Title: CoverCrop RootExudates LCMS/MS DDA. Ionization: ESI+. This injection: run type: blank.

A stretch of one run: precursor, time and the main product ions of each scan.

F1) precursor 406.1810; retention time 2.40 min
96.0441	6
111.0579	7
112.1190	17
113.1187	5
148.0360	7
159.9697	6
162.0771	5
178.1187	9
178.1262	10
195.0106	6
214.1460	7
226.1385	22
226.1509	25
228.1738	11
243.1231	5
244.1527	100
244.1641	49
245.1534	11
259.0125	7
262.1650	8
263.0310	8
274.1644	7
287.1409	9
304.1113	6
317.9984	6
337.8227	8
361.0284	5
388.2074	37

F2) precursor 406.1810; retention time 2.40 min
178.1302	5
191.0726	7
208.1319	4
226.1477	14
244.1569	100
262.1619	6
262.1707	6
276.0465	4
287.1480	6
288.1206	5
388.2009	13

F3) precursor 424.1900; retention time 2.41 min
93.0378	6
99.0488	6
110.0247	6
112.1115	6
112.1170	12
120.0794	11
133.1430	17
139.0538	9
178.0854	8
180.0834	6
182.1196	7
188.1342	6
192.0123	7
199.0538	5
200.0069	6
206.0710	9
226.1461	6
226.1553	7
231.1218	8
244.1530	100
245.1676	7
257.0853	7
263.1718	12
370.0660	11
388.1973	12
406.1739	11
406.2093	95
406.2270	17

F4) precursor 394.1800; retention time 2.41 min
226.1451	19
244.1550	100
245.1626	11
358.1831	6
376.1999	25

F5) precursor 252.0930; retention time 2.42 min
103.0566	7
107.0504	5
120.0811	24
120.0873	7
121.0253	5
129.0517	6
149.0241	100
150.0281	8
193.0522	44

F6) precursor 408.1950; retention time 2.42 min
144.0374	4
166.0872	7
169.0518	6
226.1465	32
244.1554	100
245.1588	14
245.1694	7
298.1039	4
390.2196	8

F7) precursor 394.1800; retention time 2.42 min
226.1434	16
244.1555	100
245.1596	12
376.1975	15
377.2080	4

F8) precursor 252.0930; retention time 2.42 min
120.0821	24
149.0256	100
150.0268	6
193.0514	45
194.0487	7

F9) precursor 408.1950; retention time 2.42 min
85.0320	5
115.0570	6
226.1384	5
226.1463	10
244.1548	100
245.1549	5
262.1680	12
372.2006	12
390.2090	6
390.2262	8

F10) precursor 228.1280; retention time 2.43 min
53.0424	9
55.0533	9
70.0694	9
74.0593	9
74.0637	7
82.0639	13
83.0540	17
83.0795	9
84.0456	19
85.0280	12
85.0321	8
96.9672	12
98.0962	8
98.9841	9
99.0449	100
100.0401	10
100.0512	14
100.9322	20
100.9561	9
111.0428	12
111.0485	7
112.1161	13
134.0948	18
136.1170	8
138.0969	8
146.0840	16
153.0761	9
182.1168	11

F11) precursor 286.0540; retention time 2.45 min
184.0659	4
213.0568	5
213.0700	8
222.0646	37
225.1293	4
240.0796	100
241.0815	7

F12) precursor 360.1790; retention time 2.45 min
83.0597	4
86.0984	10
105.0688	4
115.0955	12
126.0573	4
135.0832	4
148.0580	6
148.0642	6
154.0882	100
171.1236	6
172.0961	47
172.1051	28
185.1623	7
189.1351	4
201.1120	16
207.1016	4
219.1063	7
238.0868	7
272.1126	4
323.0919	5
342.1673	9

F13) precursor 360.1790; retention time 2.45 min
69.0738	9
72.0855	8
126.0871	4
128.0807	5
131.0535	5
132.1015	6
139.0507	7
154.0870	70
154.0966	10
157.9739	8
162.0492	6
171.1161	7
172.0981	100
173.1055	15
174.0953	4
182.1216	5
185.1648	15
186.1144	6
189.1181	7
204.1367	4
207.9685	9
231.8649	8
261.0532	8
274.0743	5
274.0892	5
303.0935	7
320.0781	7
343.2056	4

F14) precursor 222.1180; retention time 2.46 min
50.0179	7
70.0629	6
77.0423	11
91.0548	100
92.0594	8
99.9390	6
103.0341	16
103.0648	6
107.0491	6
114.0086	8
116.0371	6
118.0608	6
119.0687	11
120.0505	11
120.0805	34
124.0333	7
124.0413	16
130.0947	13
134.0981	7
137.0166	8
140.9698	9
145.0831	8
147.0755	7
149.0239	7
151.1263	6
167.0562	7
205.1428	9
208.0616	7

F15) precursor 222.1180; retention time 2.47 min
79.0543	15
80.0013	8
83.0604	5
87.0421	7
91.0543	100
92.0560	10
93.0696	19
95.0601	5
98.9871	5
107.0837	8
111.0514	5
111.0648	5
113.9869	7
117.0539	5
117.0602	5
118.9184	5
120.0792	32
121.0639	5
129.0234	9
130.0892	6
131.0460	5
135.0690	9
136.0783	11
138.0614	9
141.9341	5
147.0411	5
155.0054	5
205.0472	6

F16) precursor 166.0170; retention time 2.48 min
65.0394	8
79.0553	6
84.9612	100
91.0541	4
93.0698	6
103.0543	4
105.0371	15
106.0334	5
107.0532	5
120.0808	6
121.0298	15
121.0580	5
131.0617	10
133.0278	13

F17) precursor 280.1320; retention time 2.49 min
98.0625	7
105.0647	9
106.0643	7
118.0914	8
120.0835	16
122.0580	7
129.0291	7
129.1110	7
133.0296	11
134.0907	7
134.8961	7
135.9057	8
136.0603	15
142.0794	10
146.0730	8
147.0509	12
149.0129	10
153.9120	11
162.0344	11
164.0425	7
181.0862	7
191.1109	9
195.0508	7
198.0797	11
201.0525	43
202.0504	100
202.0626	24
206.0885	11

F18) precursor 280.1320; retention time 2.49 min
70.0755	8
91.0650	17
103.0558	8
113.9520	11
115.0742	11
119.0409	8
120.0805	35
120.0909	51
127.0410	19
136.0638	29
140.9831	8
147.0469	18
147.0947	15
156.0515	11
159.0756	10
162.0493	17
163.0401	12
163.0485	15
164.1128	16
166.0865	8
174.0589	37
175.0873	13
201.0484	9
201.0600	21
202.0529	100
203.0597	21
216.7668	11
235.1447	16

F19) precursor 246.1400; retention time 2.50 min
72.0465	5
83.0846	5
99.0447	53
128.0714	8
146.0809	25
228.1605	100

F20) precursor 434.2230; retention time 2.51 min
132.0498	9
138.0581	7
141.1153	9
154.0827	7
154.0896	15
157.0519	8
172.0997	100
173.1021	16
184.1181	7
217.0531	6
227.1455	8
228.1008	17
229.0971	11
242.0938	11
244.0487	6
263.1576	7
263.1658	15
263.1776	7
276.1868	10
291.1039	6
294.0611	7
338.0818	8
346.1318	7
354.0262	6
374.1160	8
376.0936	7
390.1799	15
391.0656	6

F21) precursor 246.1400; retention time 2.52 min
83.0876	7
99.0446	49
146.0840	17
228.1598	100
229.1685	5

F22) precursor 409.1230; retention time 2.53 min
110.0654	11
114.0590	29
121.0328	12
126.0531	13
142.0543	14
159.0836	9
166.0723	100
170.0458	8
171.0838	12
173.0506	8
174.0722	20
180.0331	20
198.0688	9
205.0055	7
214.0878	7
226.1473	9
229.0513	14
229.0838	18
236.9045	7
237.0252	9
245.1589	11
255.0384	8
263.0338	15
284.0162	17
292.1649	7
298.1049	9
322.0022	19
346.1095	21

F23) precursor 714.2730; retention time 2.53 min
175.0574	5
198.1552	5
210.0930	6
214.1461	18
214.1530	6
232.1579	13
232.1688	5
263.1099	4
343.0706	6
520.0863	4
543.1815	5
696.2781	100
696.3273	5
697.2661	10
697.2964	7
705.6279	4
714.2786	84

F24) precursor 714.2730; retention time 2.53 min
214.1497	7
232.1526	12
696.2771	100
697.2797	23
714.2779	48

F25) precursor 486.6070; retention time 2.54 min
77.0449	5
123.0450	10
123.0523	8
130.0866	5
132.0453	100
133.0524	4
158.9940	15
159.0043	11
200.9995	4
201.0150	8
219.0181	62
274.1451	4
290.0334	11
350.0538	27
350.0708	6
410.0885	13
416.6808	8
470.1880	7

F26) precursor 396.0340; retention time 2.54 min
98.9845	18
122.0324	9
132.0449	29
140.0685	11
140.9888	10
144.9811	57
152.0488	13
158.9962	100
159.9930	11
167.0184	8
170.0289	9
176.9930	12
187.9573	8
197.0686	12
201.0024	10
201.0147	39
202.0141	16
205.0016	19
222.0861	11
228.0199	8
229.0565	11
230.0136	15
233.0219	13
233.0487	8
257.0871	13
290.0524	14
323.1424	8
379.1139	11

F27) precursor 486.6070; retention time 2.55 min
123.0387	7
123.0474	27
132.0450	100
132.0867	4
133.0454	14
158.9931	12
159.0009	45
186.0536	6
191.0497	10
201.0041	12
219.0086	5
219.0214	38
230.0161	4
242.1555	6
245.1161	7
247.9989	5
261.0312	7
279.0410	10
282.0820	6
290.0337	30
339.1255	4
342.1293	4
350.0587	32
352.0401	7
404.2108	4
410.0797	20
411.0937	9

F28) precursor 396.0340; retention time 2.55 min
104.0760	13
131.9159	7
132.0454	12
144.9817	39
144.9910	11
145.9839	10
152.0435	24
152.0533	10
152.9879	7
159.0012	100
189.0795	7
195.0775	7
198.9717	14
201.0010	26
201.0237	8
217.9869	7
228.0120	7
230.0112	12
234.0762	9
245.1046	8
276.0103	23
303.1610	12
325.1911	9
348.1368	8
351.1419	15
378.1735	36
379.1902	21
379.1980	9

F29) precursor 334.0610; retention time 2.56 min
101.0724	5
111.0611	5
115.0375	5
119.0011	8
123.0461	10
130.0672	6
140.9947	6
145.0189	15
145.0292	100
146.0960	7
151.0173	6
153.1014	9
182.1063	6
185.0304	5
185.0445	6
187.0265	5
189.0762	12
191.0396	6
206.9030	8
212.0510	9
213.0044	8
213.1397	5
226.0531	7
228.0919	5
235.0777	20
239.0972	8
247.0454	6
257.1006	7

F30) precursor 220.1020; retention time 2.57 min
79.0549	6
83.0901	16
96.0673	8
107.0491	5
110.0667	6
111.0701	9
120.0438	16
120.0535	11
122.0636	7
122.0935	10
128.0420	6
128.0635	11
133.0679	10
134.0954	6
134.1284	6
138.0564	100
138.0934	12
139.0471	5
141.0093	5
143.0741	6
145.0940	5
146.0914	5
148.0359	7
160.0513	5
162.0900	6
167.0854	5
192.1012	7
202.1266	6

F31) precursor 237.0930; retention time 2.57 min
79.0585	12
83.0838	7
91.0577	6
92.0679	5
93.0679	5
103.0489	5
103.0592	6
120.0821	100
121.0429	22
122.0702	8
130.0595	7
135.9737	7
136.9288	6
139.0505	11
139.9653	6
148.0849	14
149.9017	11
150.0872	6
151.0408	6
151.9644	14
152.9644	7
152.9894	8
154.0529	6
178.1267	6
194.1518	8
195.0731	7
210.0643	6
223.0828	6

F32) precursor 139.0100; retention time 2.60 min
50.0208	6
51.0236	6
62.9625	5
65.0318	7
65.0382	21
65.0429	8
66.0462	5
67.0545	5
77.0359	80
77.0418	72
78.0431	5
80.9434	5
93.0330	72
93.0417	48
94.0263	10
94.0363	8
94.0423	10
94.0742	7
95.0513	23
96.0534	7
98.9632	15
121.0274	100
121.0352	30
122.0402	26

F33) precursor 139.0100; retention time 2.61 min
65.0405	7
77.0395	100
78.0452	22
79.9479	6
93.0361	53
94.0299	8
94.0409	6
94.0684	4
95.0547	11
121.0291	61

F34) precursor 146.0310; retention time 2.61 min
53.0011	10
63.9287	12
69.0021	13
77.0376	73
91.0547	100
92.0574	10
101.0308	13
101.0403	24
101.0478	15
104.0456	24
104.0515	34
114.9754	11
117.0559	62
118.0604	29
118.0673	68
119.0706	46
120.0448	13
128.0467	20
128.0608	26
129.0354	14
144.0806	20

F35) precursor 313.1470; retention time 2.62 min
73.0349	10
112.1088	5
133.0973	4
140.0576	6
148.9488	5
159.0071	5
178.1234	4
179.0365	4
210.1630	7
215.0361	8
223.1649	4
231.0960	100
234.0595	4

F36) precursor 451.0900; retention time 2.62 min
110.0624	10
115.0097	24
118.0832	7
120.0815	8
175.1201	7
186.9954	34
201.0408	10
201.0535	15
208.1383	9
213.0141	13
224.1259	14
228.1774	7
229.0646	8
241.0588	11
243.0716	7
245.0330	100
245.0463	44
246.0422	32
258.0386	9
268.0956	7
272.1546	8
317.1945	10
343.0452	14
369.0667	15
375.0628	23
376.0446	10
402.0978	7
419.0889	25

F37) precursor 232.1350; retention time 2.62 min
53.0020	11
72.0765	10
80.9973	5
86.0940	9
87.0459	5
90.0560	5
99.0098	100
104.0482	4
111.8924	5
112.1094	5
112.9525	6
116.0566	5
116.0700	9
117.0609	6
129.0723	6
134.1052	9
144.0933	9
144.9751	5
147.0179	5
148.9615	7
157.0486	9
162.1351	9
171.0496	4
177.0677	10
190.1218	6
191.9617	9
204.0925	8
214.0527	5

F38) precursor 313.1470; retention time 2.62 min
110.1008	4
111.0555	5
124.0834	5
153.0659	8
156.0848	8
176.0763	8
183.0833	6
203.9688	8
209.1298	4
210.1569	5
231.0991	100
231.1156	13
232.0964	15

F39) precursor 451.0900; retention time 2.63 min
115.0096	7
181.0758	10
186.9968	15
201.0479	9
201.0557	12
245.0336	100
245.0789	4
246.0353	16
247.0385	7
255.9633	9
262.0804	7
291.1103	5
375.0619	7
406.1024	5
419.0867	7
433.2042	5

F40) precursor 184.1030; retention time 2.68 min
57.9373	6
77.0388	6
77.0446	5
83.0890	21
84.9622	100
84.9965	6
89.9601	9
93.0715	8
96.9969	7
97.9685	5
98.9633	5
99.0014	6
100.9593	6
102.0564	5
102.9222	6
102.9550	5
103.0523	5
108.9651	5
111.0415	5
113.0260	5
114.0555	5
114.9965	5
123.0160	10
124.8957	15
124.9879	11
126.1064	8
128.0305	5
144.9771	5

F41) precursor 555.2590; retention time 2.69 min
210.1133	12
220.0674	14
224.0826	6
227.0887	7
231.1740	14
242.0831	7
248.1367	7
250.1499	6
277.0964	9
284.0284	7
287.0421	7
303.0754	6
309.1791	100
310.2004	12
311.1085	14
323.1461	14
339.1890	9
339.2137	13
357.1936	14
380.1361	8
466.6917	7
519.2811	7
520.2347	12
525.2136	9
537.2159	7
537.2852	9
538.2667	9
555.2663	12

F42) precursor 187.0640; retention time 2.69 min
83.0791	6
91.0525	5
98.0964	7
99.0229	5
100.9314	6
100.9365	7
107.0822	4
115.0179	6
115.0549	100
116.0460	11
116.0525	4
118.0688	7
124.1103	5
127.0563	7
128.0524	5
130.0579	5
131.0702	4
139.0470	5
140.0509	11
141.0569	9
142.0663	29
152.0121	4
170.0574	5
172.0706	4
173.0830	4

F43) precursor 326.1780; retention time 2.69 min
70.0639	18
70.0696	7
86.0982	9
98.0624	11
100.0531	18
111.0578	7
114.0625	5
116.0696	30
116.0767	10
131.0854	6
133.0885	9
150.1269	6
153.0576	15
157.0675	6
178.1367	7
180.0186	7
183.1555	16
198.0565	8
206.1673	9
207.0797	6
209.0897	9
213.1252	100
214.1277	23
214.8783	6
221.0626	6
227.0443	7
254.1489	7
254.9918	6

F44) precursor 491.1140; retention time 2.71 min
245.0330	4
276.0647	5
329.0859	100
330.0865	11

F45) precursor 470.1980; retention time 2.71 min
114.0620	7
146.1198	31
158.1186	12
187.9692	5
194.1230	10
201.0049	6
213.1363	16
224.1293	65
224.1384	21
225.1349	10
230.1341	10
232.1085	6
238.1221	7
256.0331	9
272.1504	100
290.1588	60
290.1758	15
291.1685	13
295.0919	14
312.1230	5
341.1827	6
398.1351	12
422.0476	6
434.2070	5
452.2124	13
452.2277	5
464.2024	5
466.1537	6

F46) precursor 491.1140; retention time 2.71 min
185.0447	4
227.0539	10
251.0645	13
329.0855	100
330.0849	13
330.1022	8
399.1133	5
403.0973	5
442.1418	5

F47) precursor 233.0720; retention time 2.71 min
82.9862	4
88.0256	4
98.9295	5
99.0081	100
99.0155	29
100.0145	10
122.0738	6
131.0581	5
134.0600	16
135.1053	6
141.0603	4
152.0694	15
157.0486	5
216.0301	9

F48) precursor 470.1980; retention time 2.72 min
96.0556	10
128.0470	10
130.1215	8
143.0669	9
146.1175	20
155.0845	7
162.9639	9
213.1327	8
215.1413	8
224.1290	50
225.1280	9
230.1350	8
230.1476	27
249.0470	7
272.1442	75
272.1587	71
273.1482	15
290.1606	100
290.1751	34
291.1614	7
295.0962	17
297.0771	6
305.0718	6
312.1189	8
392.2036	8
395.1296	7
408.0938	7
452.2161	23

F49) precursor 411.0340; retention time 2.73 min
96.9929	12
110.9793	18
115.0062	100
115.0870	14
126.0595	10
142.9963	12
143.0125	8
156.0281	8
169.0043	8
184.0692	16
194.0685	8
201.0460	34
204.9829	22
204.9922	16
245.0260	24
245.0377	38
246.0343	8
247.1251	11
249.1710	19
273.0591	8
283.0526	18
294.1730	8
319.1146	8
322.1931	9
329.8440	25
334.9956	8
367.1461	8
393.1663	11

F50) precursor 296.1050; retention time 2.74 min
164.0929	100
164.1008	39
165.0957	10
166.1282	6

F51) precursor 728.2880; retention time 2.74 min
132.0668	4
157.0541	4
214.1264	3
214.1396	5
214.1506	17
232.1574	9
250.1067	5
299.7787	3
422.0911	5
426.1679	6
510.6818	3
539.2708	3
593.2933	4
667.3549	4
685.1112	3
710.2874	73
711.1971	3
711.2688	5
711.2974	18
728.2986	100
